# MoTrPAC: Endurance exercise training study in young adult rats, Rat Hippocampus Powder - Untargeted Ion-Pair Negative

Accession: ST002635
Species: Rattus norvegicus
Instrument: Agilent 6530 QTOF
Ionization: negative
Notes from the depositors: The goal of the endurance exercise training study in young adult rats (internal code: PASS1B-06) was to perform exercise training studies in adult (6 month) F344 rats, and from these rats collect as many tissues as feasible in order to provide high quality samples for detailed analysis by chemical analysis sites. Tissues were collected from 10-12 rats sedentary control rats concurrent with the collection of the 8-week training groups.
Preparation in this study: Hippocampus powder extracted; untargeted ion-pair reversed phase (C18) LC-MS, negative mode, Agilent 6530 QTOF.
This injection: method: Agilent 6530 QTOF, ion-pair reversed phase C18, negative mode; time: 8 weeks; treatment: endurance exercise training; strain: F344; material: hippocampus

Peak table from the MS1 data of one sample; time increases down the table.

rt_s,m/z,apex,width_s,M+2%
897,475.294,1.3e3,10,-
897,1074.239,1.2e3,4,-
897,390.282,1.2e3,9,-
897,1139.098,9.9e2,7,-
898,1025.487,3.7e3,5,-
898,1047.466,2.4e3,4,-
898,711.274,2.4e3,10,-
898,1069.535,2.1e3,6,-
898,667.210,2.0e3,9,-
898,1010.066,1.7e3,9,-
898,1172.563,1.6e3,6,-
898,493.302,1.6e3,10,-
898,1023.468,1.4e3,5,-
898,954.421,1.2e3,9,-
898,1002.490,1.1e3,6,-
898,1054.130,1.0e3,12,-
898,565.236,9.4e2,4,-
900,688.326,2.8e3,5,-
901,604.354,4.1e3,8,-
901,570.286,4.1e3,10,-
901,809.600,3.5e3,7,-
901,730.621,2.6e3,7,36
901,840.187,2.0e3,4,-
901,528.272,1.6e3,7,-
901,946.232,1.5e3,4,-
901,495.298,1.4e3,28,-
901,1074.319,1.3e3,4,-
901,556.311,1.1e3,4,-
901,1054.342,1.0e3,9,-
901,969.230,9.9e2,5,-
901,762.421,9.8e2,5,-
902,557.291,2.6e3,4,-
902,389.309,2.5e3,7,-
902,362.237,2.4e3,5,-
902,575.374,2.2e3,9,-
902,497.315,2.0e3,7,-
902,1115.185,1.7e3,6,-
902,823.615,1.3e3,7,-
902,1052.622,1.3e3,5,-
902,982.020,1.2e3,7,-
902,476.279,1.1e3,6,-
902,542.302,1.1e3,6,-
902,401.900,1.1e3,7,-
902,475.329,1.1e3,7,-
902,457.237,9.4e2,6,-
902,349.205,9.3e2,5,-
903,591.292,3.0e3,6,-
903,764.225,2.6e3,7,-
903,470.262,2.3e3,7,-
903,496.269,1.8e3,6,-
903,667.624,1.6e3,7,-
903,1019.155,1.5e3,6,-
903,882.531,1.4e3,10,-
903,378.241,1.4e3,7,-
903,934.178,1.3e3,6,-
903,666.299,1.1e3,7,-
903,1038.017,9.2e2,4,-
904,424.178,3.6e3,7,-
904,337.205,2.6e3,5,-
904,679.305,2.6e3,8,-
904,494.333,2.1e3,7,-
904,679.111,1.9e3,5,-
904,849.200,1.7e3,7,-
904,143.992,1.5e3,7,-
904,1104.134,1.3e3,5,-
904,653.232,1.2e3,7,-
904,665.094,1.2e3,6,-
904,569.265,1.2e3,6,-
904,396.147,1.2e3,5,-
904,738.205,1.1e3,6,-
904,849.064,1.1e3,6,-
904,728.642,9.7e2,7,-
904,1019.020,9.6e2,6,-
905,342.265,2.7e3,4,-
905,826.786,2.5e3,7,-
905,327.195,2.3e3,6,-
905,711.382,2.2e3,4,-
905,996.740,2.2e3,7,-
905,594.132,2.1e3,7,-
905,656.831,2.0e3,7,-
905,727.377,2.0e3,7,-
905,810.600,1.9e3,7,-
905,1081.718,1.8e3,7,-
905,421.204,1.6e3,6,-
905,852.235,1.5e3,5,-
905,130.944,1.4e3,7,-
905,934.042,1.4e3,6,-
905,486.877,1.4e3,4,-
905,937.217,1.2e3,4,-
905,799.431,1.2e3,7,-
905,543.306,1.2e3,6,-
905,648.339,1.2e3,9,-
905,399.323,1.0e3,7,-
905,673.363,9.9e2,7,-
906,741.809,2.2e3,7,-
906,911.763,2.1e3,7,-
906,493.339,1.7e3,6,-
906,571.853,1.7e3,7,-
906,764.087,1.4e3,6,-
906,797.420,1.2e3,7,-
906,668.625,1.1e3,7,-
906,694.390,9.7e2,4,-
909,806.438,1.3e3,4,-
909,730.343,9.7e2,8,-
912,741.809,2.6e3,5,-
912,826.787,2.1e3,7,-
912,425.258,1.7e3,6,-
912,1081.716,1.6e3,4,-
912,431.277,1.4e3,5,-
912,779.409,1.2e3,5,-
912,486.876,1.1e3,5,-
912,718.416,1.1e3,6,-
912,776.432,1.0e3,4,-
912,709.367,1.0e3,8,-
912,401.899,9.6e2,5,-
913,801.235,2.6e3,5,-
913,570.330,2.4e3,15,-
913,743.409,2.4e3,5,-
913,549.320,1.4e3,6,-
913,727.641,1.4e3,20,-
913,971.187,1.4e3,5,-
913,493.336,1.4e3,10,-
913,566.349,1.3e3,7,-
913,1166.694,1.3e3,7,-
913,205.083,1.3e3,13,-
913,659.350,1.2e3,8,-
913,396.146,1.1e3,9,-
913,946.351,1.1e3,5,-
913,823.613,9.9e2,14,-
914,527.336,4.0e3,5,-
914,716.257,3.7e3,6,-
914,673.369,3.5e3,6,-
914,543.326,3.5e3,6,-
914,1093.202,3.2e3,4,-
914,458.349,3.1e3,7,-
914,648.249,2.6e3,6,-
914,568.323,2.4e3,7,-
914,744.409,2.0e3,8,-
914,886.212,2.0e3,5,-
914,470.262,2.0e3,20,-
914,631.338,1.8e3,6,-
914,1056.163,1.8e3,4,-
914,611.272,1.8e3,6,-
914,607.337,1.7e3,6,-
914,628.358,1.6e3,7,-
914,723.383,1.6e3,12,-
914,469.285,1.4e3,6,-
914,903.181,1.1e3,5,-
914,672.391,1.0e3,7,-
915,923.246,4.2e3,6,-
915,1008.224,3.1e3,6,-
915,999.639,2.7e3,4,-
915,670.392,2.4e3,10,-
915,1189.660,2.3e3,4,-
915,481.331,2.2e3,4,-
915,750.317,2.2e3,5,-
915,540.349,2.2e3,4,-
915,1178.178,2.1e3,6,-
915,461.320,2.1e3,7,-
915,497.314,1.6e3,8,-
915,734.418,1.5e3,12,-
915,772.363,1.4e3,7,-
915,398.328,1.2e3,8,-
915,940.620,1.1e3,7,-
915,460.285,1.1e3,4,-
915,566.502,1.1e3,5,-
915,561.303,9.9e2,5,-
915,1101.706,9.9e2,4,-
915,668.626,9.2e2,21,-
916,684.409,3.9e3,9,-
916,461.292,2.7e3,12,-
916,613.288,2.4e3,6,-
916,1026.317,1.9e3,6,-
916,652.383,1.5e3,10,-
916,506.327,1.3e3,6,-
916,707.211,1.2e3,6,-
916,484.276,1.1e3,15,-
916,513.312,9.9e2,6,-
916,753.392,9.4e2,10,-
917,534.282,3.6e3,6,-
917,720.402,1.8e3,9,-
917,610.313,1.5e3,6,-
917,1126.614,1.3e3,9,-
917,956.657,1.1e3,7,-
918,1075.693,4.2e3,13,-
918,143.992,3.4e3,15,-
918,950.385,2.9e3,6,-
918,1019.649,2.9e3,8,-
918,1032.588,2.9e3,5,-
918,1023.642,2.4e3,6,41
918,622.234,2.4e3,6,-
918,806.305,2.2e3,12,-
918,528.474,1.9e3,18,-
918,769.422,1.5e3,11,-
918,1033.987,1.5e3,7,-
918,1041.632,1.5e3,11,-
918,1068.188,1.3e3,24,-
918,955.973,1.3e3,11,-
918,671.397,1.3e3,7,-
918,472.236,1.2e3,4,-
